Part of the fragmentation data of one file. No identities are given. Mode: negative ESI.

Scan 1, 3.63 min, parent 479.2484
mass|Intensity
479.248|100

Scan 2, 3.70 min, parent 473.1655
mass|Intensity
473.166|100

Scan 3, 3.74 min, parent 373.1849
mass|Intensity
373.185|100

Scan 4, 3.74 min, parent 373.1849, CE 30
mass|Intensity
59.012|49
72.374|52
96.859|100

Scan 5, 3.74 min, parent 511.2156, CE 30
mass|Intensity
511.216|100

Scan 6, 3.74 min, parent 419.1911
mass|Intensity
373.185|4
374.188|1
377.180|1
419.191|100

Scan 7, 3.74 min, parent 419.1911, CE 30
mass|Intensity
72.277|100
96.857|71
96.864|71

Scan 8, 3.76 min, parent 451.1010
mass|Intensity
451.101|100

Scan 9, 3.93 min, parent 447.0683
mass|Intensity
447.069|100

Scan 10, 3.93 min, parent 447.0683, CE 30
mass|Intensity
96.861|54
447.069|100

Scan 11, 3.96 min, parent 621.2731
mass|Intensity
575.267|27
576.272|7
577.271|1
621.273|100

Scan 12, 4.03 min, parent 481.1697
mass|Intensity
287.054|30
288.057|4
415.231|16
416.235|4
461.238|100
462.241|20
463.248|6
481.170|64

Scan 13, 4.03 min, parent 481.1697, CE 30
mass|Intensity
152.009|100

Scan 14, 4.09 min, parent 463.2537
mass|Intensity
457.243|10
458.247|2
461.238|3
463.254|100

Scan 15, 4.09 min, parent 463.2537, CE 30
mass|Intensity
300.026|100
417.247|96

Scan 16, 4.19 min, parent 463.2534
mass|Intensity
461.238|15
463.254|100

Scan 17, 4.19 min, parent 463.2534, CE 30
mass|Intensity
300.025|100

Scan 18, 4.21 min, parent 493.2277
mass|Intensity
493.228|100

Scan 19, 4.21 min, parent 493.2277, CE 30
mass|Intensity
72.276|100
96.857|86
96.864|50

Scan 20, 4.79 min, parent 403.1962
mass|Intensity
357.190|3
358.193|1
361.185|1
403.196|100

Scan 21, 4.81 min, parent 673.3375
mass|Intensity
673.338|100

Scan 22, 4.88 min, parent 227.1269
mass|Intensity
183.136|4
227.127|100

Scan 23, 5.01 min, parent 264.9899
mass|Intensity
205.007|6
209.001|6
218.986|27
238.993|29
240.989|14
255.004|10
258.999|8
260.995|13
262.993|7
264.990|100

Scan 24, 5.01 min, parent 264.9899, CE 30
mass|Intensity
68.993|44
112.982|100

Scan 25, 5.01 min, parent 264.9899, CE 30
mass|Intensity
68.993|45
112.983|100

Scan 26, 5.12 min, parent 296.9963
mass|Intensity
281.021|4
283.019|5
285.015|7
287.011|18
289.008|9
291.006|9
293.003|8
294.999|8
296.996|100

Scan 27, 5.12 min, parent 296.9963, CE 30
mass|Intensity
68.994|69
112.982|100

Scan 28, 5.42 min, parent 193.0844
mass|Intensity
193.085|100

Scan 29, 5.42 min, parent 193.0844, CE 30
mass|Intensity
90.931|2
193.084|100

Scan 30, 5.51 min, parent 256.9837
mass|Intensity
237.012|3
239.010|4
241.008|10
243.005|4
245.002|6
246.998|11
248.996|5
250.993|7
252.989|5
256.984|100

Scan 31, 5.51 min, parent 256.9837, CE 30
mass|Intensity
92.993|100
140.993|24
208.982|59
236.976|95

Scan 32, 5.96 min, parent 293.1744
mass|Intensity
293.174|100

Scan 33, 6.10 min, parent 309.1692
mass|Intensity
309.169|100

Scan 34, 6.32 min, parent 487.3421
mass|Intensity
487.343|100

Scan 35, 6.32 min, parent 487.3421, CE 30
mass|Intensity
72.231|77
96.857|52
96.864|52
487.340|100

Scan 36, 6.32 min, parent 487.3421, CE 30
mass|Intensity
487.339|100

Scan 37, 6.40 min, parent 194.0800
mass|Intensity
194.080|100

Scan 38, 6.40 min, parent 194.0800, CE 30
mass|Intensity
72.305|1
96.857|1
179.056|2
194.080|100

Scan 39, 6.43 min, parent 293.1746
mass|Intensity
293.175|100

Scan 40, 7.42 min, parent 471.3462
mass|Intensity
471.346|100

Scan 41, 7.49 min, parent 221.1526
mass|Intensity
221.153|100

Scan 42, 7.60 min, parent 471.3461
mass|Intensity
471.346|100

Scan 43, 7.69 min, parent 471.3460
mass|Intensity
471.346|100

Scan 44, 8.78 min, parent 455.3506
mass|Intensity
455.351|100

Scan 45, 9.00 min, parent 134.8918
mass|Intensity
132.897|3
134.892|100

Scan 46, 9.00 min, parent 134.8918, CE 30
mass|Intensity
99.923|2
134.892|100

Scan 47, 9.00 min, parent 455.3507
mass|Intensity
132.897|3
134.892|100
135.892|7
136.889|27
455.351|73

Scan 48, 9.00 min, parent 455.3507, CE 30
mass|Intensity
455.349|100

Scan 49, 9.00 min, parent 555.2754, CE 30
mass|Intensity
555.278|100

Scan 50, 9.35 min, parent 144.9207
mass|Intensity
142.926|3
144.921|100
